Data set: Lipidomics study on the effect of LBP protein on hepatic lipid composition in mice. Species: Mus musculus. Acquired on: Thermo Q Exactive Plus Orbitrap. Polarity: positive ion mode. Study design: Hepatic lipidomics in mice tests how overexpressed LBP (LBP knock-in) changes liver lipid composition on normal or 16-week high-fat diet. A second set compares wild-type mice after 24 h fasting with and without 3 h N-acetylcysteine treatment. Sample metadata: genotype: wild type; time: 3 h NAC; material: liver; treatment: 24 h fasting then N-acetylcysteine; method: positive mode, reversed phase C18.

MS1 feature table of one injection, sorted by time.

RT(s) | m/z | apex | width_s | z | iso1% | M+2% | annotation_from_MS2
440 | 804.552 | 1.4e8 | 17 | 1 | 50 | - | PC 38:7, C46H78NO8P [M+H]+
445 | 736.490 | 1.4e7 | 6 | 1 | 45 | - | PE 36:6, C41H70NO8P [M+H]+
447 | 754.536 | 1.2e8 | 6 | 1 | 46 | 12 |
448 | 876.557 | 1.1e8 | 6 | 1 | 50 | 15 |
448 | 859.531 | 3.5e7 | 6 | 1 | 54 | 16 |
449 | 599.503 | 8.2e7 | 6 | 1 | 40 | 8 |
451 | 830.568 | 1.1e9 | 8 | 1 | 53 | 16 |
451 | 1660.128 | 1.7e7 | 6 | 1 | 110 | 61 |
452 | 394.346 | 1.2e8 | 6 | 1 | 30 | 5 |
453 | 774.563 | 4.2e7 | 6 | 1 | 46 | 13 |
453 | 812.520 | 2.2e7 | 6 | 1 | 50 | 15 |
454 | 762.505 | 4.9e7 | 11 | 1 | 46 | 13 | PE 38:7, C43H72NO8P [M+H]+
455 | 902.573 | 2.6e7 | 7 | 1 | 55 | - | PI 38:5, C47H81O13P [M+NH4]+
455 | 625.518 | 1.3e7 | 10 | 1 | 55 | 10 | C41H69O4+
457 | 804.552 | 3.3e8 | 7 | 1 | 51 | - | C46H78NO8P [M+H]+
458 | 730.537 | 3.6e8 | 7 | 1 | 44 | 11 | C40H77NO8P+
458 | 752.519 | 1.4e7 | 9 | 1 | 44 | - | C40H76NNaO8P+
459 | 852.554 | 3.3e7 | 13 | 1 | 47 | - |
459 | 575.502 | 3.0e7 | 7 | 1 | 41 | 8 |
459 | 835.531 | 1.3e7 | 7 | 1 | 48 | 15 |
463 | 792.552 | 2.3e8 | 6 | 1 | 50 | 14 | C45H79NO8P+
465 | 689.558 | 1.4e8 | 6 | 1 | 44 | 10 |
465 | 878.573 | 1.5e7 | 7 | 1 | 46 | 26 | PI 36:3, C45H81O13P [M+NH4]+
468 | 828.549 | 1.3e7 | 7 | 1 | 45 | - | C46H80NO8P [M+Na]+
469 | 806.567 | 1.3e9 | 7 | 1 | 51 | 14 | C46H81NO8P+
469 | 788.520 | 1.7e8 | 7 | 1 | 52 | 14 | PE 40:8, C45H74NO8P [M+H]+
469 | 1612.128 | 2.0e7 | 6 | 1 | 96 | 49 |
469 | 201.639 | 1.4e7 | 6 | 2 | 12 | - |
470 | 780.552 | 7.8e8 | 7 | 1 | 49 | - | C44H78NO8P [M+H]+
470 | 1586.112 | 2.1e7 | 6 | 1 | 98 | 54 |
470 | 1562.112 | 1.8e7 | 7 | 1 | 76 | 41 |
472 | 756.552 | 8.0e8 | 13 | 1 | 46 | 13 |
472 | 818.567 | 2.2e7 | 13 | 1 | 56 | 26 | C47H80NO8P [M+H]+
472 | 1536.098 | 1.8e7 | 7 | 1 | 96 | - |
473 | 832.582 | 2.9e7 | 8 | 1 | 47 | - |
474 | 738.506 | 2.9e7 | 7 | 1 | 46 | 14 |
476 | 762.505 | 1.2e8 | 7 | 1 | 49 | 10 | PE 38:7, C43H72NO8P [M+H]+
476 | 764.542 | 4.3e7 | 6 | 1 | 45 | 14 |
476 | 575.502 | 3.9e7 | 7 | 1 | 42 | 9 |
476 | 698.498 | 3.0e7 | 6 | 1 | 49 | 12 | C42H68NO7+
481 | 782.568 | 1.8e9 | 8 | 1 | 49 | 13 |
481 | 1564.128 | 5.1e7 | 6 | 1 | 102 | 55 |
481 | 1538.113 | 1.4e7 | 7 | 1 | 93 | 49 |
482 | 750.506 | 6.0e7 | 7 | 1 | 46 | 13 | PE 37:6, C42H72NO8P [M+H]+
483 | 768.553 | 1.4e8 | 7 | 1 | 50 | 13 |
485 | 1210.811 | 2.6e7 | 5 | 1 | 75 | 31 |
485 | 714.506 | 1.3e7 | 12 | - | - | - | PE 34:3, C39H72NO8P [M+H]+
486 | 832.583 | 3.4e7 | 7 | 1 | 54 | 16 | C46H84NNaO8P+
488 | 764.520 | 1.1e8 | 7 | 1 | 47 | 13 | PE 38:6, C43H74NO8P [M+H]+
489 | 794.567 | 3.6e7 | 8 | 1 | 48 | 16 | C45H80NO8P [M+H]+
490 | 738.506 | 8.9e7 | 7 | 1 | 46 | 12 | PE 36:5, C41H72NO8P [M+H]+
491 | 756.552 | 1.6e9 | 6 | 1 | 47 | 13 |
491 | 1512.097 | 4.2e7 | 5 | 1 | 90 | 45 |
491 | 778.533 | 1.9e7 | 7 | 1 | 48 | - | C42H78NNaO8P+
492 | 744.553 | 2.8e8 | 6 | 1 | 44 | 11 | C41H78NO8P [M+H]+
492 | 1501.101 | 1.4e7 | 5 | - | - | - |
495 | 1562.112 | 2.4e7 | 4 | 1 | 91 | 57 |
497 | 806.568 | 5.3e9 | 9 | 1 | 51 | 15 | C46H81NO8P+
497 | 1612.128 | 3.5e8 | 7 | 1 | 99 | 55 |
497 | 201.639 | 5.8e7 | 9 | 2 | 14 | - |
497 | 201.645 | 3.7e7 | 9 | 2 | 12 | - |
497 | 201.889 | 2.9e7 | 9 | - | - | - |
497 | 201.895 | 1.8e7 | 9 | - | - | - |
500 | 806.657 | 2.8e7 | 8 | 1 | 52 | - |
500 | 806.683 | 1.3e7 | 5 | 1 | 54 | - |
501 | 740.522 | 3.5e7 | 4 | 1 | 48 | 12 | PE 36:4, C41H74NO8P [M+H]+
502 | 703.574 | 8.3e8 | 7 | 1 | 44 | 10 |
502 | 1509.134 | 4.2e7 | 6 | 1 | 98 | 47 |
504 | 1535.149 | 1.5e7 | 6 | 1 | 103 | 58 |
504 | 896.564 | 1.3e7 | 6 | - | - | - |
505 | 1638.144 | 1.4e8 | 6 | 1 | 111 | 57 |
505 | 1664.159 | 5.3e7 | 5 | 1 | 100 | 55 |
506 | 832.583 | 1.5e9 | 7 | 1 | 52 | 16 | C48H82NO8P [M+H]+
506 | 706.537 | 7.8e7 | 6 | 1 | 39 | 10 | PC 30:0, C38H76NO8P [M+H]+
506 | 208.142 | 1.5e7 | 7 | 2 | 17 | - |
507 | 770.568 | 3.2e7 | 11 | 1 | 41 | 17 | C43H81NO8P+
507 | 792.589 | 2.5e7 | 6 | 1 | 47 | - | PC O-38:6, C46H82NO7P [M+H]+
508 | 828.550 | 5.1e7 | 7 | 1 | 52 | 14 | C46H80NO8P [M+Na]+
508 | 854.565 | 2.1e7 | 8 | 1 | 65 | 21 | C48H82NO8P [M+Na]+
508 | 725.555 | 1.8e7 | 7 | 1 | 37 | - |
511 | 1598.113 | 1.3e7 | 3 | 1 | 97 | 61 |
512 | 792.552 | 1.2e8 | 6 | 1 | 48 | 17 |
512 | 714.506 | 1.8e7 | 5 | 1 | 47 | - | PE 34:3, C39H72NO8P [M+H]+
513 | 732.553 | 2.6e8 | 5 | 1 | 42 | 11 |
513 | 858.598 | 4.1e7 | 4 | 1 | 48 | 18 | C50H84NO8P [M+H]+
514 | 1588.128 | 2.7e7 | 4 | 1 | 121 | - |
514 | 836.542 | 2.6e7 | 4 | 1 | 56 | 14 | PS 40:6, C46H78NO10P [M+H]+
514 | 729.590 | 2.4e7 | 5 | 1 | 43 | - | C41H82N2O6P+
514 | 1514.113 | 2.4e7 | 4 | 1 | 87 | 44 |
514 | 804.549 | 1.3e7 | 5 | 1 | 39 | - |
516 | 782.568 | 4.3e9 | 9 | 1 | 50 | 13 |
516 | 783.485 | 1.5e7 | 9 | - | - | - |
517 | 1564.128 | 2.9e8 | 7 | 1 | 97 | 50 |
518 | 782.482 | 2.5e7 | 9 | - | - | - |
518 | 782.635 | 2.1e7 | 7 | 1 | 52 | - |
518 | 1669.124 | 1.5e7 | 4 | 1 | 111 | 59 |
518 | 627.534 | 7.8e7 | 5 | 1 | 45 | 13 | C41H71O4+
518 | 887.563 | 3.9e7 | 5 | 1 | 55 | - |
519 | 904.589 | 1.3e8 | 5 | 1 | 53 | 17 |
519 | 1651.076 | 2.3e7 | 5 | 1 | 103 | 54 |
